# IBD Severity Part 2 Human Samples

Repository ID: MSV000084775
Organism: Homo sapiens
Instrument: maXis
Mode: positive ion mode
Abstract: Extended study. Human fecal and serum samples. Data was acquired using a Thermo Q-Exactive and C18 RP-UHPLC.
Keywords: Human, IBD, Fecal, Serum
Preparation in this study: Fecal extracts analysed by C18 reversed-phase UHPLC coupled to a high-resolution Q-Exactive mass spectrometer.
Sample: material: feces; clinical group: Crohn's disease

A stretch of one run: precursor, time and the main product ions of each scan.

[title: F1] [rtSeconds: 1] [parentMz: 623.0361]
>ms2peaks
331.953		8
351.961		5
353.956		4
393.970		17
413.978		8
415.973		9
455.987		14
457.987		5
475.995		15
477.991		28
540.007		82
541.009		10
558.018		22
623.032		100

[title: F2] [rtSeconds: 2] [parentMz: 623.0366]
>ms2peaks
289.943		5
331.954		7
351.962		8
393.971		18
413.977		11
415.973		12
455.991		16
457.981		5
475.995		23
477.990		33
540.006		99
541.008		13
558.017		32
623.032		100

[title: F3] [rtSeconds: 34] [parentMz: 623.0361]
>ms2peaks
289.943		5
331.955		9
351.960		5
393.970		15
413.976		10
415.971		11
455.987		13
457.985		5
475.994		14
477.990		29
540.004		83
541.009		8
558.017		28
623.032		100

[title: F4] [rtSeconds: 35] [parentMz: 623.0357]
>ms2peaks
143.069		5
331.955		6
351.960		4
393.972		12
413.977		8
415.973		9
455.988		9
475.993		11
477.989		27
540.005		76
541.007		6
558.016		23
623.033		100

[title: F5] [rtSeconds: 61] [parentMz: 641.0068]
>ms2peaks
602.015		100
622.032		52

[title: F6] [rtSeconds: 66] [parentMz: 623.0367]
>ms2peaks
289.944		5
331.955		4
351.961		6
393.971		15
413.979		10
415.972		9
455.989		16
457.984		5
475.994		14
477.990		33
540.006		81
541.010		8
558.016		27
623.032		100

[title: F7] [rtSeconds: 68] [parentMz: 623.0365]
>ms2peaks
289.943		6
331.954		8
351.957		6
393.970		19
413.976		9
415.973		12
455.988		17
457.981		6
475.994		18
477.990		32
540.006		91
541.010		9
558.015		28
623.033		100

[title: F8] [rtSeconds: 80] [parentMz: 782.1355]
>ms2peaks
144.080		100
145.084		8
161.108		26
162.109		5
622.028		21
623.037		5

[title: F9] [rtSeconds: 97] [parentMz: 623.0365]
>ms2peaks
331.956		7
351.960		6
393.970		13
413.978		11
415.972		10
455.989		16
457.985		6
475.994		15
477.989		28
478.986		5
540.006		100
541.005		9
558.017		29
623.032		89

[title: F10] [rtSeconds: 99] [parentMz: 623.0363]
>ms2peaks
125.991		5
331.954		6
351.959		5
393.970		16
413.977		10
415.970		9
455.988		15
457.980		5
475.993		16
477.988		26
540.006		91
541.009		8
558.017		26
623.032		100

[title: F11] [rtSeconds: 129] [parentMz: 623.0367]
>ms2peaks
331.954		5
351.960		5
393.972		13
413.976		9
415.974		12
455.987		12
457.982		6
475.994		14
477.989		32
478.984		5
540.006		85
541.010		10
558.018		25
623.033		100

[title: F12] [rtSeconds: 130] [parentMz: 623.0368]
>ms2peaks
125.992		4
331.955		9
351.961		5
393.971		14
413.978		11
415.973		11
455.989		15
475.995		12
477.989		28
540.007		90
541.013		8
558.017		29
559.020		5
623.033		100

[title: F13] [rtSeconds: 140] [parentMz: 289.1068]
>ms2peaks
72.080		5
92.982		41
99.013		4
104.983		6
110.069		4
129.098		5
150.004		100
151.005		7
152.002		11

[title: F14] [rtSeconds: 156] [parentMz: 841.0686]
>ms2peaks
143.069		16
203.090		5
220.040		15
221.104		7
622.025		5
644.009		100
645.008		13
705.511		5

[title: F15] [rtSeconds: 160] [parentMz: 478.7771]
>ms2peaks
70.064		21
129.102		21
211.143		6
217.119		100
218.119		8
226.118		33
227.123		5
228.171		8
290.995		6
309.001		9
325.186		16
356.189		6
412.220		9
418.998		6

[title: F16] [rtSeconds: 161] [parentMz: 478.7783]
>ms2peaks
129.103		35
158.994		8
198.124		10
217.118		100
218.121		12
218.972		9
219.017		9
226.119		31
290.993		18
309.004		14
325.188		36
326.970		11
394.206		8
412.220		8

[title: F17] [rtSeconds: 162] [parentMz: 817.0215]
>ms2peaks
221.019		5
419.003		100
420.006		15
421.001		80
422.005		12
422.998		21

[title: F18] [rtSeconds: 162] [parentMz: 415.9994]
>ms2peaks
85.027		15
121.003		19
145.003		19
163.015		23
182.996		16
198.994		16
200.992		25
218.972		10
219.017		10
221.018		66
227.992		11
236.984		26
238.985		100
290.993		19

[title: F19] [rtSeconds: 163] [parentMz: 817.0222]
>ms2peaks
217.117		4
221.019		4
238.991		5
419.003		100
420.008		12
421.000		87
422.005		12
422.999		32
815.413		6

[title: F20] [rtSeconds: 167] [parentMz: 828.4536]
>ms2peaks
197.125		7
217.118		7
325.188		25
396.274		9
412.223		8
424.256		16
495.264		8
511.288		15
576.317		10
594.327		33
595.323		10
612.336		25
613.338		12
828.447		100

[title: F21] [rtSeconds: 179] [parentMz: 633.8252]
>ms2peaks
159.073		6
187.073		10
187.108		100
188.110		7
229.150		6
245.079		5
278.116		6
300.158		29
334.146		10
375.185		6
452.237		5
630.260		6
631.268		7
632.278		6

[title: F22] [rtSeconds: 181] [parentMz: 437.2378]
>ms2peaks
70.064		10
84.080		6
86.096		8
113.070		6
116.071		7
120.080		17
125.006		6
126.092		6
136.085		6
143.118		8
157.096		10
305.154		6
308.168		7
437.235		100

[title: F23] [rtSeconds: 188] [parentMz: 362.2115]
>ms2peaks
72.080		7
84.079		9
120.079		10
140.016		100
147.046		10
158.100		13
159.095		9
162.089		6
165.053		35
166.087		7
203.005		6
213.075		6
255.063		8
260.033		8

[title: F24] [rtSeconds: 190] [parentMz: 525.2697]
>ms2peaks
136.074		12
211.143		23
223.106		12
265.130		10
306.146		21
321.146		12
335.128		17
349.149		33
377.152		13
402.202		11
412.186		44
413.188		11
414.187		13
525.267		100

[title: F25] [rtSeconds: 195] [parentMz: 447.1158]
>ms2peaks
86.095		14
132.995		17
151.008		13
164.072		10
175.005		48
180.101		10
187.027		11
187.087		13
187.145		16
193.016		54
211.027		61
229.038		100
311.058		30
329.069		91

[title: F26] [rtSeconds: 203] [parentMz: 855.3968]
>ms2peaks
120.079		6
226.122		9
343.200		100
344.197		11
350.133		13
467.188		7
484.003		5
506.263		9
513.208		8
589.404		5
644.009		20
738.310		7
820.326		6
855.398		11

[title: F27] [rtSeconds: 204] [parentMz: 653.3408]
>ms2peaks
84.079		4
86.093		5
120.080		4
123.044		4
132.082		4
136.075		4
181.019		4
203.138		4
215.140		6
342.134		4
416.317		4
635.239		4
651.259		4
653.338		100

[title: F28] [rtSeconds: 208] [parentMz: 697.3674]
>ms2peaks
86.096		5
195.073		4
303.174		5
329.083		5
333.117		6
371.137		5
397.116		5
440.159		5
487.210		4
649.200		5
693.604		5
697.363		100

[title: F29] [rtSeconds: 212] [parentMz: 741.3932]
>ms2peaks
122.057		4
129.106		4
242.155		5
304.173		6
365.116		5
376.191		5
385.248		4
402.064		4
418.230		4
523.085		4
719.262		4
741.387		100

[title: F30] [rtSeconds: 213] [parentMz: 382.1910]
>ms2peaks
124.074		6
180.102		100
181.105		12
226.040		5
243.018		4
260.140		5
303.169		29
304.175		9
305.172		6
315.131		4
321.994		16
323.990		16
382.189		8

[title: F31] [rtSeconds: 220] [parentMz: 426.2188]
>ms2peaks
84.081		5
127.023		5
137.062		6
157.132		5
180.102		100
181.104		6
208.094		5
302.151		6
303.173		4
305.189		4
424.165		5
426.217		30

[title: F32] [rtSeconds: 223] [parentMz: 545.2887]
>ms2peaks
144.076		7
171.111		6
180.101		13
229.156		8
230.159		6
245.188		9
250.127		6
305.177		8
325.151		7
494.229		7
542.273		14
542.781		12
543.275		8
545.282		100

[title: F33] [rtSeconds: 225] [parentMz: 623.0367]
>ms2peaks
331.952		7
351.964		5
393.972		15
395.964		4
413.975		10
415.971		14
455.986		19
457.984		7
475.994		21
477.990		31
540.007		87
541.007		13
558.018		23
623.032		100

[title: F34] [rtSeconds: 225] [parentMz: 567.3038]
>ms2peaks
120.077		7
133.087		5
180.101		20
215.146		5
303.172		17
344.166		5
349.182		6
394.715		6
431.131		5
503.160		5
524.183		5
547.240		5
564.290		14
567.298		100

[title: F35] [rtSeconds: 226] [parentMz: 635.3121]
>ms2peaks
343.166		100
344.170		39
467.242		12
510.226		6
511.229		5
635.307		28

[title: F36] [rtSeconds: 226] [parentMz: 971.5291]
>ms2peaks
323.168		5
460.258		4
470.261		6
484.278		30
488.259		6
489.247		4
631.346		6
698.383		11
741.426		5
751.422		9
769.427		42
770.433		27
771.421		4
971.521		100

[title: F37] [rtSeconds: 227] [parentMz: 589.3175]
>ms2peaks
89.060		4
133.085		10
173.130		4
180.104		9
261.159		4
291.167		4
334.193		4
422.209		5
432.185		4
472.349		5
586.042		5
586.307		17
586.803		11
589.311		100

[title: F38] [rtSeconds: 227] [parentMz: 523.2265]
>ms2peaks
124.074		6
128.073		6
136.073		8
141.014		6
180.100		100
181.106		10
247.087		5
251.147		5
291.178		4
303.170		29
304.172		15
385.171		4
398.141		6
409.099		5

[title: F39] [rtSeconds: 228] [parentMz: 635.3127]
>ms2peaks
343.166		100
344.170		24
345.173		4
466.232		4
467.239		7
510.223		6
511.231		5
635.309		18

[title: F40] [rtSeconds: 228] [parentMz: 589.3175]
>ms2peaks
133.085		21
173.126		4
224.095		5
243.123		4
284.094		8
303.175		12
349.181		5
449.209		5
467.182		5
541.164		5
586.305		15
586.809		8
587.306		8
589.317		100

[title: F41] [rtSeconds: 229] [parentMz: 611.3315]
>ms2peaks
133.084		13
180.102		8
261.134		4
303.171		5
344.169		7
349.185		4
468.261		5
581.236		4
590.302		4
591.320		11
595.327		4
608.316		27
609.330		38
611.326		100

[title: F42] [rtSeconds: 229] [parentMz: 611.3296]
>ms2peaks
133.085		4
177.113		4
180.101		6
303.167		4
305.158		3
467.235		5
591.307		5
592.311		5
597.289		3
608.316		17
608.815		6
609.324		30
609.814		4
611.326		100

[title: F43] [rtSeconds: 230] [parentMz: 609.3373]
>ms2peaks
86.095		24
136.073		21
137.061		20
180.101		43
343.164		100
344.171		62
345.141		19
345.179		24
464.220		36
465.228		55
466.231		32
467.233		42
468.248		23
607.308		18

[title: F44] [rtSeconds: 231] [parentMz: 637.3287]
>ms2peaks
343.166		58
344.173		100
345.177		22
469.256		17
470.260		6
512.237		13
637.323		28

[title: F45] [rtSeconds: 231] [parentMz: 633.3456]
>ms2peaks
132.099		4
133.088		5
180.099		5
261.136		4
343.166		9
344.171		26
371.221		4
469.257		17
510.220		5
512.245		13
630.342		10
630.837		15
631.331		9
633.339		100

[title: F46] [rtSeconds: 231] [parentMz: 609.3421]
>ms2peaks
89.059		36
133.085		37
180.106		23
303.172		41
464.214		29
465.223		20
466.230		24
467.240		28
483.238		42
589.302		100
590.308		27
591.319		30
593.331		22
607.312		78

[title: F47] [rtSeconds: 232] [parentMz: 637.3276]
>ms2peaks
180.102		4
301.158		4
343.165		44
344.174		100
345.177		24
469.256		13
470.264		6
512.238		15
513.252		6
633.840		25
634.340		16
634.841		4
637.323		30

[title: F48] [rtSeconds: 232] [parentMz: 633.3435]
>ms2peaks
89.058		9
133.087		13
221.143		4
229.159		3
243.120		4
303.171		5
344.171		5
345.172		4
372.231		4
469.249		5
630.325		11
630.828		12
631.828		4
633.339		100

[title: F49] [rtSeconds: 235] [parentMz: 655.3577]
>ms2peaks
89.059		7
133.088		14
177.109		7
180.100		17
199.096		7
303.173		7
319.159		7
439.300		10
481.265		9
526.092		8
652.341		29
652.840		17
653.307		13
655.351		100

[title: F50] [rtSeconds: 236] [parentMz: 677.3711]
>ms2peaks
89.059		4
187.107		4
319.166		4
341.156		4
549.642		4
557.201		4
635.214		5
666.379		5
674.363		21
674.858		14
675.289		5
675.379		9
675.842		6
677.364		100

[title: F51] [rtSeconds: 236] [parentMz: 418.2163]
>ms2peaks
120.080		7
235.123		11
249.141		8
294.136		100
295.140		24

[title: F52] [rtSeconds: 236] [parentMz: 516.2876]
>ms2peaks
89.060		2
144.076		3
166.091		2
177.109		3
180.101		3
287.145		2
303.170		4
334.214		3
342.089		2
392.668		2
513.271		6
513.781		7
514.280		2
516.283		100

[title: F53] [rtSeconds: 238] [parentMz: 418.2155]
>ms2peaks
120.079		10
234.116		7
235.124		13
249.139		10
294.135		100
295.140		46
296.149		5
377.136		4

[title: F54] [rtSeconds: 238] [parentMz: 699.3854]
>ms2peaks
87.042		38
133.087		73
177.113		28
217.106		36
303.169		54
321.184		36
644.014		100
688.385		61
696.354		69
696.871		89
697.273		45
697.316		50
697.379		95
697.873		39

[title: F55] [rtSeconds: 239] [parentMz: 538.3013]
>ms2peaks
89.058		2
133.084		2
144.077		7
166.090		6
177.112		4
180.098		1
210.120		1
221.142		1
375.210		1
528.307		1
535.289		4
535.788		3
536.250		1
538.296		100

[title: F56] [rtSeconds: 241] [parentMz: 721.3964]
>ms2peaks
89.058		7
133.091		8
177.113		10
261.132		6
375.201		6
463.254		7
601.335		8
622.036		7
710.406		8
718.325		11
718.375		13
718.891		11
719.325		10
721.386		100

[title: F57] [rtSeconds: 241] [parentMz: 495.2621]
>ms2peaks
128.071		16
180.099		8
184.072		7
474.357		100
475.357		50
476.364		5

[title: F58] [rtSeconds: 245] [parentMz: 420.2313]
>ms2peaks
83.084		4
126.089		5
180.100		6
221.107		6
235.122		10
236.135		5
294.140		8
295.144		100
296.147		28

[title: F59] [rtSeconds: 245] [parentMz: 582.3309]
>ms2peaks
80.054		10
89.059		59
102.068		24
124.080		15
133.085		100
155.098		40
166.091		17
177.112		43
180.102		13
199.128		17
210.115		8
303.172		8
579.313		9
579.353		14

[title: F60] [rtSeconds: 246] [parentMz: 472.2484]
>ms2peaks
124.076		5
168.065		7
180.102		100
181.106		12
303.170		9
345.143		5
347.160		15

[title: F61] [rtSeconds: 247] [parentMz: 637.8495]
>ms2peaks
168.892		21
229.158		88
303.169		23
387.124		26
413.054		34
512.212		83
513.213		30
514.229		28
593.337		31
604.348		22
615.310		23
634.848		23
635.280		100
636.284		41

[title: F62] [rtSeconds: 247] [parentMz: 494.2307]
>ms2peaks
180.103		27
202.084		69
254.116		22
298.979		12
316.992		25
325.161		10
335.004		22
353.012		87
369.142		12
398.339		16
416.354		100
417.355		27
474.358		16
494.229		57

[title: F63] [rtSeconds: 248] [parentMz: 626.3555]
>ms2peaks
133.086		9
144.077		8
166.090		6
177.112		5
188.105		8
466.234		7
591.320		20
592.324		10
593.336		10
622.030		7
623.035		53
623.340		6
624.040		11
626.353		100

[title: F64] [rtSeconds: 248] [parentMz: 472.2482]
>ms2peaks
124.076		9
138.093		5
168.068		5
168.102		10
180.103		100
181.108		11
199.181		5
303.170		10
345.144		9
347.158		19
348.163		8

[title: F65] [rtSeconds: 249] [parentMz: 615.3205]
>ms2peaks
202.085		26
313.155		11
315.170		11
322.167		8
325.157		16
327.172		10
365.151		100
366.156		37
367.164		18
490.235		34
491.241		24
492.250		41
613.306		57
615.321		62

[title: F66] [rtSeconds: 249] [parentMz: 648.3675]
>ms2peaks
89.061		6
133.087		8
144.078		7
166.091		10
177.114		6
188.102		8
210.118		4
221.142		3
232.131		3
254.144		2
615.323		3
645.361		4
645.880		3
648.368		100

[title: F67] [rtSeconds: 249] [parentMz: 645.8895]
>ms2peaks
89.060		44
117.092		10
133.087		100
144.078		43
155.101		15
166.091		45
177.115		41
188.105		59
199.127		9
210.118		27
221.142		17
232.132		20
254.145		16
644.015		56

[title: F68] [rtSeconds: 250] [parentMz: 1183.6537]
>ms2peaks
591.324		100
592.328		41
593.331		20
594.344		4
595.347		12
596.359		6

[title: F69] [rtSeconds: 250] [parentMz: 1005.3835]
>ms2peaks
591.323		100
592.326		35
593.340		57
594.339		25
595.354		82
596.354		25
597.367		9

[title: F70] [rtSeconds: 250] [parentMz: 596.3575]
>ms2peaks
343.172		26
344.179		61
345.187		71
346.190		14
468.258		11
469.265		10
470.275		100
471.278		27
472.281		6
593.344		14
594.347		6
596.363		23

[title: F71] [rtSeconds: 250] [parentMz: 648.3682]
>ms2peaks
89.061		15
124.083		3
133.089		15
144.079		6
166.093		15
177.116		13
188.107		11
199.132		5
210.121		5
221.141		5
232.133		5
645.368		3
646.401		3
648.375		100

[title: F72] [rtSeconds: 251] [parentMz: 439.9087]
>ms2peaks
89.061		67
102.069		19
124.083		18
133.088		75
144.079		35
146.097		18
155.099		12
177.113		44
210.117		10
221.148		9
393.212		10
437.908		58
438.242		58
439.911		100

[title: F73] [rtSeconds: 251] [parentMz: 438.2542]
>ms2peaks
73.028		12
80.057		16
89.061		61
102.068		24
124.084		16
131.073		8
133.089		100
134.092		9
144.079		34
166.093		12
177.116		37
180.107		8
221.143		14
393.217		12

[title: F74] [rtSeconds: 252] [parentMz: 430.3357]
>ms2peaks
100.078		4
128.073		38
129.078		3
140.110		2
147.119		2
161.137		7
162.139		2
210.097		2
255.215		7
273.227		6
383.302		2
412.331		2
430.341		100

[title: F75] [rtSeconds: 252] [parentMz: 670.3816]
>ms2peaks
89.061		8
133.088		15
144.080		7
166.093		11
177.117		6
188.107		7
210.122		7
221.141		3
232.134		5
276.166		3
667.377		4
667.902		6
668.411		4
670.390		100

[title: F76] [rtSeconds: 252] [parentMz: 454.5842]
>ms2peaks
89.062		84
102.069		17
124.083		15
126.096		14
133.088		100
144.080		49
166.092		39
168.105		16
177.115		81
180.109		26
232.134		17
262.131		13
433.357		19
452.917		94

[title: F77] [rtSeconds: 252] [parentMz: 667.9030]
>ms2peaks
89.062		41
124.083		12
133.088		100
144.079		32
155.104		11
166.093		30
177.117		49
188.109		24
199.130		15
221.143		34
232.137		24
243.155		12
254.150		19
667.910		30

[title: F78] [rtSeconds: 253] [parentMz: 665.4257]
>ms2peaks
89.062		47
133.088		100
144.081		16
155.104		21
166.093		45
175.107		12
177.116		76
188.107		28
199.127		18
221.143		27
232.136		25
263.147		12
276.165		13
613.352		14

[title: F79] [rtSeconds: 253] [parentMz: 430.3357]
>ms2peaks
100.079		5
124.079		4
128.072		49
129.074		8
140.109		4
145.100		3
147.121		3
156.104		3
161.134		14
210.090		3
255.213		7
256.218		2
273.224		7
430.334		100

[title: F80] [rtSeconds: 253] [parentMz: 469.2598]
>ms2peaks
89.060		11
124.076		2
133.087		12
144.077		15
166.091		12
167.092		2
177.112		10
178.119		3
188.104		8
221.136		2
232.131		3
265.166		2
467.252		50
469.259		100

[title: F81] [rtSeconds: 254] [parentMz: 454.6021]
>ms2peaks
73.029		11
87.045		11
89.060		67
102.069		21
124.082		15
133.087		100
144.078		19
146.093		9
155.099		9
177.113		31
180.104		10
221.142		18
437.238		10
452.914		10

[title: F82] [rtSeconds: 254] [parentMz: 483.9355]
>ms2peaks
89.060		10
133.085		11
144.077		9
166.090		10
177.112		8
180.100		2
188.102		4
210.117		4
221.137		3
254.141		2
360.104		4
481.925		34
482.259		33
483.931		100

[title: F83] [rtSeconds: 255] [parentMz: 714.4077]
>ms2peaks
89.061		9
133.085		10
144.076		9
166.090		7
177.111		7
188.103		8
210.119		6
254.142		4
276.155		3
703.414		4
711.386		2
711.923		13
712.427		7
714.402		100

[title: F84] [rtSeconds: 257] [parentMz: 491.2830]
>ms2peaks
89.059		69
124.079		15
131.067		11
133.085		100
144.077		62
166.090		60
177.112		63
188.103		31
210.117		10
221.136		21
254.140		10
472.341		26
473.347		12
488.587		11

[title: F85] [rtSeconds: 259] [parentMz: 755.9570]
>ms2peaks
87.046		23
89.060		46
131.069		15
133.085		100
144.077		14
155.099		29
166.089		15
175.098		14
177.112		61
188.104		14
210.119		31
254.143		18
753.975		18
755.953		30

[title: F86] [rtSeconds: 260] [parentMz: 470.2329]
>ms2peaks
108.044		5
180.103		8
345.144		100
346.146		27
347.107		26
348.109		5

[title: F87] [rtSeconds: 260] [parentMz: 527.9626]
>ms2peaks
89.060		7
90.062		1
133.086		14
144.077		9
146.093		2
166.090		7
177.111		7
188.103		6
210.116		5
221.142		2
232.128		2
525.952		22
526.286		18
527.957		100

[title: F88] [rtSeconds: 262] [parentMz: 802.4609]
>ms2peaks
89.058		12
124.077		6
133.087		22
144.075		8
177.114		17
199.126		9
221.135		10
232.129		10
265.165		9
309.194		6
517.305		6
799.979		26
800.479		26
802.455		100

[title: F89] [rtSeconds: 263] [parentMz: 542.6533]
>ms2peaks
80.055		13
89.059		54
102.067		25
124.079		28
133.085		100
144.077		33
146.094		13
155.097		11
166.090		25
168.106		9
177.111		35
188.103		18
221.139		9
540.626		9

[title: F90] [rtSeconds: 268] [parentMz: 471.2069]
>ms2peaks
141.051		18
179.086		14
207.092		59
235.098		29
271.134		18
300.147		100
301.151		11
328.151		68
346.153		23
374.158		15
428.193		12
446.204		44
447.158		24
456.199		23

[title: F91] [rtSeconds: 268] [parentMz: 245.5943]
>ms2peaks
56.965		8
139.008		7
150.041		9
174.043		11
178.075		8
180.080		13
190.063		15
191.073		7
192.081		100
193.082		10
205.078		9
206.082		10
207.092		59
208.098		10
